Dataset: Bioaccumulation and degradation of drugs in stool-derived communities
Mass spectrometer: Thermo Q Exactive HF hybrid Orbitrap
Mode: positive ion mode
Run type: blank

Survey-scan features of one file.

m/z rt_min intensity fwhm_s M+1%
148.0969 2.98 6.5e4 9 -
576.3018 2.98 5.2e5 3 51
257.0882 2.98 3.8e5 2 -
213.2075 2.98 3.3e5 7 -
309.0597 2.98 3.0e5 2 -
304.1615 2.98 2.7e5 3 -
337.1718 2.98 2.6e5 5 -
248.1608 2.98 2.0e5 3 -
276.1663 2.98 1.8e5 3 -
331.0415 2.98 1.7e5 2 -
279.0703 2.98 1.6e5 2 -
243.1089 2.98 1.5e5 4 -
284.1353 2.98 1.3e5 2 -
259.0837 2.98 1.0e5 2 -
247.1401 2.98 8.4e4 3 -
116.9721 2.98 5.9e4 4 -
287.2441 2.98 4.5e4 3 -
140.9959 2.99 3.2e5 4 -
98.5944 2.99 1.2e5 7 -
208.6525 2.99 6.1e4 4 -
195.9305 2.99 4.5e4 3 -
209.1541 2.99 4.3e4 2 -
105.0743 2.99 4.2e4 14 -
139.9879 3.00 7.0e5 4 -
236.9570 3.00 5.3e5 3 -
143.9590 3.00 2.4e5 5 -
226.0122 3.00 1.7e5 3 -
160.9856 3.00 1.0e5 3 -
330.9159 3.00 9.3e4 4 -
142.9913 3.00 9.0e4 3 -
201.9758 3.00 7.6e4 5 -
213.9414 3.00 7.0e4 2 -
244.8735 3.00 5.2e4 3 -
238.1551 3.00 5.1e4 5 -
155.1068 3.00 4.6e4 3 -
334.9339 3.00 4.6e4 2 -
98.0968 3.00 4.5e4 6 -
141.9834 3.00 2.4e5 4 -
238.9524 3.00 1.6e5 4 -
263.9178 3.00 1.5e5 3 -
132.0962 3.00 9.9e4 13 -
161.9696 3.00 9.3e4 4 -
107.1076 3.00 8.7e4 6 -
132.0739 3.00 7.3e4 21 -
202.9960 3.00 7.1e4 2 -
315.8893 3.00 6.1e4 2 -
332.9156 3.00 5.9e4 2 -
332.9336 3.00 5.8e4 7 -
270.1198 3.00 4.8e4 2 -
163.0947 3.00 4.0e4 5 -
151.0867 3.00 3.4e4 3 -
204.1343 3.01 2.9e5 4 -
232.1404 3.01 2.5e5 4 -
338.5131 3.01 1.4e5 2 59
205.1184 3.01 8.9e4 7 -
327.6822 3.01 8.7e4 4 -
293.9073 3.01 8.3e4 3 -
164.9301 3.01 8.2e4 5 -
240.9024 3.01 5.3e4 3 -
139.0503 3.01 4.7e4 8 -
162.9810 3.01 4.3e4 2 -
173.1286 3.01 4.1e4 2 -
265.9132 3.01 3.9e4 3 -
306.8937 3.01 3.2e4 3 -
167.0817 3.01 3.2e4 2 -
276.1556 3.02 2.2e5 4 -
77.0394 3.02 1.8e5 2 -
290.1460 3.02 1.6e5 3 -
333.1772 3.02 1.3e5 3 -
227.2230 3.02 9.2e4 3 -
377.1304 3.02 5.9e4 3 -
100.0396 3.02 5.3e4 9 -
361.1830 3.02 5.1e4 3 -
240.9251 3.02 5.1e4 3 -
382.8875 3.02 4.1e4 3 -
180.1746 3.02 3.9e4 7 -
84.5788 3.02 3.5e4 4 -
507.2660 3.03 4.0e5 5 53
234.1447 3.03 2.1e5 3 -
303.1777 3.03 1.9e5 3 -
262.1512 3.03 1.7e5 3 -
262.1398 3.03 1.6e5 3 -
275.1715 3.03 1.0e5 3 -
277.1394 3.03 8.1e4 3 -
384.3472 3.03 8.0e4 5 -
214.1121 3.03 7.4e4 5 -
313.8890 3.03 7.0e4 11 -
262.9070 3.03 6.9e4 3 -
198.1962 3.03 5.7e4 3 -
171.1381 3.03 5.2e4 2 -
295.1502 3.03 4.7e4 3 -
118.0689 3.03 4.5e4 7 -
177.0547 3.03 4.3e4 5 -
80.1315 3.03 4.2e4 4 -
201.6449 3.03 3.9e4 3 -
259.1709 3.03 2.1e5 2 -
261.1559 3.03 1.5e5 2 -
218.1864 3.03 1.2e5 3 -
591.2929 3.03 1.1e5 4 64
289.1620 3.03 7.8e4 2 -
266.1662 3.03 6.5e4 2 -
268.1041 3.03 5.8e4 9 -
174.0874 3.03 5.4e4 8 -
397.2558 3.03 5.2e4 3 -
156.1021 3.03 5.2e4 6 -
289.9805 3.03 4.9e4 5 -
231.2181 3.03 4.8e4 3 -
254.2228 3.03 4.4e4 5 -
328.0115 3.03 4.3e4 3 -
214.1013 3.04 2.9e5 5 -
77.0395 3.04 1.7e5 3 -
223.0748 3.04 1.4e5 3 -
404.2137 3.04 8.7e4 3 -
517.3345 3.04 8.1e4 3 -
174.1125 3.04 7.0e4 12 -
118.0913 3.04 6.8e4 11 -
188.1283 3.04 5.7e4 15 -
145.1224 3.04 5.3e4 10 -
196.1548 3.04 5.2e4 4 -
335.1255 3.04 4.2e4 4 -
211.0617 3.04 3.7e4 6 -
316.1875 3.05 5.8e5 5 37
129.1388 3.05 4.2e5 3 -
259.6274 3.05 1.1e5 3 -
147.1623 3.05 7.6e4 3 -
112.0508 3.05 5.9e4 5 -
123.0806 3.05 5.4e4 6 -
179.1280 3.05 5.4e4 2 -
170.1176 3.05 5.1e4 13 -
390.1984 3.05 4.9e4 2 -
221.1384 3.05 4.8e4 5 -
191.1278 3.05 4.5e4 5 -
97.0651 3.05 4.5e4 6 -
245.2335 3.05 4.0e4 3 -
139.1118 3.05 4.0e4 3 -
309.1658 3.05 2.6e5 5 -
112.1123 3.05 1.5e5 3 -
181.9883 3.05 1.2e5 7 -
349.1720 3.05 9.8e4 2 -
431.6190 3.05 4.9e4 4 -
197.1674 3.05 4.9e4 8 -
173.1343 3.05 4.7e4 2 -
310.2223 3.05 4.7e4 6 -
363.1869 3.05 4.6e4 2 -
236.1128 3.05 4.3e4 4 -
157.0972 3.05 4.2e4 5 -
221.1534 3.05 4.0e4 2 -
255.1342 3.05 3.4e4 7 -
284.1718 3.06 8.4e5 5 13
236.9984 3.06 1.5e5 5 -
491.7878 3.06 1.3e5 2 51
196.1612 3.06 1.1e5 8 -
312.1780 3.06 1.0e5 5 -
293.1358 3.06 7.0e4 4 -
142.5896 3.06 4.4e4 4 -
485.9735 3.07 7.7e4 6 67
156.5927 3.07 7.4e4 3 -
179.0638 3.07 5.8e4 11 -
388.3422 3.07 5.2e4 10 -
515.2631 3.07 4.9e4 3 -
142.9386 3.07 2.1e5 2 -
215.0163 3.07 1.2e5 6 -
226.0823 3.07 1.0e5 6 -
140.9618 3.07 6.5e4 13 -
312.6536 3.07 5.6e4 2 -
216.6320 3.07 5.2e4 3 -
126.0745 3.07 4.5e4 10 -
119.0853 3.07 4.3e4 5 -
115.1232 3.07 4.2e4 4 -
151.0616 3.07 4.1e4 5 -
165.1023 3.07 4.1e4 3 -
234.9472 3.08 2.7e5 2 -
187.6292 3.08 7.6e4 3 -
313.8796 3.08 7.4e4 2 -
201.6322 3.08 6.3e4 2 -
138.0551 3.08 5.0e4 5 -
183.1129 3.08 4.2e4 8 -
338.3420 3.08 4.0e4 4 -
134.0602 3.08 4.0e4 3 -
171.1381 3.08 3.8e4 2 -
198.2366 3.08 3.6e4 5 -
166.1136 3.09 1.9e5 3 -
261.9081 3.09 8.4e4 2 -
291.8977 3.09 7.9e4 2 -
346.2451 3.09 5.7e4 4 -
196.2217 3.09 5.4e4 9 -
309.2271 3.09 5.1e4 7 -
124.0970 3.09 4.2e4 5 -
119.0850 3.09 4.1e4 2 -
141.0659 3.09 3.7e4 5 -
147.0555 3.09 3.2e4 4 -
303.2140 3.10 3.1e5 5 -
322.1748 3.10 1.0e5 3 -
357.6934 3.10 6.6e4 6 -
174.1277 3.10 5.3e4 18 -
73.0653 3.10 3.1e4 3 -
275.2078 3.10 3.7e5 5 -
214.1010 3.10 3.1e5 5 -
266.6584 3.10 1.1e5 5 -
308.2181 3.10 8.3e4 6 -
192.1018 3.10 4.5e4 5 -
140.0707 3.10 4.4e4 5 -
330.1700 3.10 3.4e4 7 -
151.0353 3.11 4.4e5 12 13
128.0194 3.11 1.0e5 11 -
152.1106 3.11 9.8e4 4 -
412.2302 3.11 7.3e4 4 -
196.1558 3.11 4.8e4 5 -
196.1872 3.11 3.5e4 3 -
167.1068 3.11 3.3e4 9 -
211.9405 3.12 9.4e4 20 -
158.0965 3.12 5.3e4 5 -
170.0273 3.12 4.9e4 3 -
135.0805 3.12 4.6e4 5 -
104.0532 3.12 3.7e4 6 -
214.0701 3.12 1.5e5 4 -
380.8870 3.12 7.1e4 13 -
348.5336 3.12 6.7e4 2 -
220.6401 3.13 1.1e5 3 -
296.9655 3.13 7.4e4 7 -
216.1584 3.13 6.9e4 2 -
206.6370 3.13 5.7e4 2 -
275.2444 3.13 3.7e4 2 -
255.9392 3.13 3.5e4 5 -
444.2645 3.14 1.4e5 3 51
132.1072 3.14 8.5e4 12 -
142.9621 3.14 7.5e4 20 -
160.1809 3.14 6.0e4 6 -
282.9102 3.14 5.6e4 4 -
153.1023 3.14 3.8e4 4 -
380.2351 3.14 4.7e5 3 45
110.0090 3.14 8.7e4 11 -
326.9201 3.14 4.4e4 7 -
318.8865 3.14 4.1e4 2 -
147.1624 3.14 3.9e4 4 -
232.1139 3.14 3.6e4 3 -
284.4845 3.15 5.2e5 2 33
453.1829 3.15 9.8e4 4 -
439.2534 3.15 8.5e4 3 -
169.0459 3.15 6.2e4 10 -
475.5996 3.15 6.1e4 3 -
437.2137 3.15 5.8e4 2 -
86.1114 3.15 3.0e4 5 -
159.9692 3.16 6.1e5 34 -
260.8055 3.16 5.0e5 4 43
328.9155 3.16 2.6e5 14 -
287.8888 3.16 2.4e5 17 -
355.8763 3.16 1.4e5 12 -
141.0911 3.16 4.3e4 9 -
309.2274 3.16 4.3e4 3 -
249.2062 3.16 3.4e4 3 -
208.1543 3.16 3.1e4 3 -
305.8995 3.16 1.3e5 13 -
220.8911 3.16 8.5e4 10 -
302.9159 3.16 6.4e4 12 -
712.3947 3.16 5.3e4 2 -
97.0652 3.16 5.0e4 5 -
196.1211 3.16 4.6e4 3 -
214.0337 3.17 2.1e5 4 -
118.0631 3.17 5.7e4 8 -
361.8427 3.17 5.5e4 5 -
401.6954 3.17 5.4e4 3 -
207.1590 3.17 4.2e4 7 -
285.8936 3.17 4.1e4 6 -
344.9306 3.17 3.6e4 4 -
86.0605 3.18 6.4e5 7 7
417.6642 3.18 1.5e5 3 46
177.0547 3.18 6.9e4 10 -
310.2223 3.18 6.4e4 26 -
119.0852 3.18 4.3e4 5 -
190.1229 3.18 4.3e4 3 -
69.0453 3.18 4.1e4 10 -
120.0908 3.19 5.1e4 19 -
221.1386 3.19 4.8e4 5 -
327.8815 3.19 4.0e4 10 -
180.1747 3.19 3.6e4 4 -
97.9691 3.19 2.1e5 34 -
163.1246 3.19 6.2e4 2 -
183.1130 3.19 3.6e4 4 -
214.1443 3.20 2.1e5 8 -
339.8604 3.20 7.2e4 13 -
475.2653 3.20 6.0e4 4 -
318.8869 3.20 5.5e4 2 -
233.0786 3.20 5.1e4 4 -
210.1704 3.20 4.9e4 5 -
165.1023 3.20 4.8e4 10 -
155.1178 3.20 4.6e4 8 -
177.1486 3.20 4.5e4 12 -
122.0603 3.20 4.4e4 4 -
157.0973 3.20 4.0e4 2 -
80.1315 3.20 3.5e4 3 -
104.0531 3.20 3.4e4 2 -
196.2186 3.21 6.3e4 6 -
151.0867 3.21 5.8e4 5 -
299.9126 3.21 5.2e4 15 -
112.0508 3.21 6.2e4 12 -
132.1100 3.21 5.8e4 8 -
113.9639 3.22 5.3e5 34 -
214.0297 3.22 1.7e5 2 -
96.0528 3.22 6.4e4 18 -
293.1958 3.22 5.9e4 27 -
197.1674 3.22 5.6e4 5 -
174.9534 3.22 5.2e4 10 -
63.9983 3.22 5.0e4 8 -
183.1016 3.22 5.0e4 5 -
228.1052 3.22 4.9e4 6 -
171.1381 3.22 4.6e4 9 -
214.0702 3.23 1.8e5 18 -
314.8497 3.23 9.2e4 32 -
196.1613 3.23 9.0e4 3 -
276.8969 3.23 4.6e4 8 -
195.9682 3.23 4.3e4 5 -
219.1573 3.23 4.2e4 6 -
86.0605 3.23 6.7e5 4 -
167.1067 3.23 4.9e4 6 -
204.1235 3.23 4.4e4 4 -
163.0956 3.23 3.7e4 3 -
206.0669 3.23 3.5e4 4 -
218.9842 3.24 1.0e5 14 -
142.9965 3.24 6.3e4 29 -
339.0687 3.24 5.0e4 5 -
155.1631 3.24 4.6e4 4 -
160.0970 3.24 3.3e4 5 -
132.0739 3.25 7.4e4 12 -
323.8878 3.25 7.1e4 10 -
177.9578 3.25 6.5e4 13 -
111.9686 3.25 4.7e4 5 -
203.2231 3.26 5.9e5 10 15
185.0234 3.26 1.6e5 12 -
159.0304 3.26 1.3e5 37 -
113.0600 3.26 4.6e4 20 -
119.0843 3.26 3.7e4 13 -
145.0496 3.26 3.4e4 5 -
132.1075 3.26 9.9e4 21 -
213.2149 3.26 9.1e4 7 -
158.9612 3.26 6.7e4 23 -
235.1691 3.26 5.5e4 8 -
169.0860 3.26 5.2e4 4 -
226.0824 3.26 4.8e4 3 -
179.1431 3.26 4.4e4 12 -
252.1809 3.26 4.0e4 5 -
132.1117 3.26 4.0e4 5 -
248.9007 3.26 3.7e4 5 -
252.0453 3.26 3.4e4 3 -
91.0546 3.27 1.9e5 30 -
152.9472 3.27 1.0e5 9 -
214.9695 3.27 9.6e4 3 -
417.8468 3.27 6.9e4 13 -
151.1118 3.27 5.2e4 14 -
143.9969 3.28 3.3e5 13 -
271.9166 3.28 2.9e5 13 -
312.9432 3.28 1.5e5 15 -
298.8774 3.28 1.5e5 10 -
289.9270 3.28 1.1e5 12 -
339.9040 3.28 1.0e5 10 -
272.0080 3.28 6.2e4 12 -
444.8076 3.28 4.1e4 3 -
214.0295 3.28 1.7e5 2 -
135.0805 3.28 6.3e4 16 -
197.1675 3.28 5.3e4 4 -
273.9549 3.28 5.0e4 5 -
151.0866 3.28 4.9e4 4 -
153.0657 3.28 4.3e4 2 -
195.1130 3.28 4.2e4 9 -
208.0395 3.28 3.6e4 3 -
118.4468 3.28 3.3e4 3 -
153.1022 3.29 7.2e4 13 -
366.8649 3.29 7.1e4 10 -
255.9443 3.29 5.9e4 7 -
97.9917 3.29 5.4e4 7 -
124.0588 3.29 4.7e4 25 -
61.0112 3.29 3.8e4 5 -
149.1173 3.29 3.7e4 6 -
147.1624 3.29 3.7e4 3 -
229.1547 3.29 3.3e4 2 -
214.1087 3.30 1.5e5 14 -
193.9737 3.30 7.5e4 17 -
233.1225 3.30 3.5e4 5 -
84.9601 3.30 3.5e5 13 -
127.0391 3.30 5.9e4 11 -
259.1475 3.30 5.1e4 7 -
211.0616 3.30 4.8e4 2 -
204.9186 3.30 3.5e4 4 -
185.1285 3.30 3.0e4 2 -
63.9983 3.31 7.3e4 3 -
157.9739 3.31 5.1e4 15 -
141.0659 3.31 5.0e4 7 -
177.1486 3.31 4.9e4 2 -
109.0763 3.32 1.4e5 42 -
142.0041 3.32 9.0e4 24 -
195.0877 3.32 4.7e4 26 -
288.9218 3.32 3.4e4 5 -
187.1329 3.32 3.3e4 4 -
132.0750 3.32 6.2e4 3 -
309.2273 3.32 5.7e4 14 -
107.0607 3.32 4.2e4 12 -
149.0710 3.32 3.9e4 4 -
336.9227 3.32 3.4e4 3 -
95.0495 3.33 7.3e5 22 -
77.0395 3.33 2.9e5 15 -
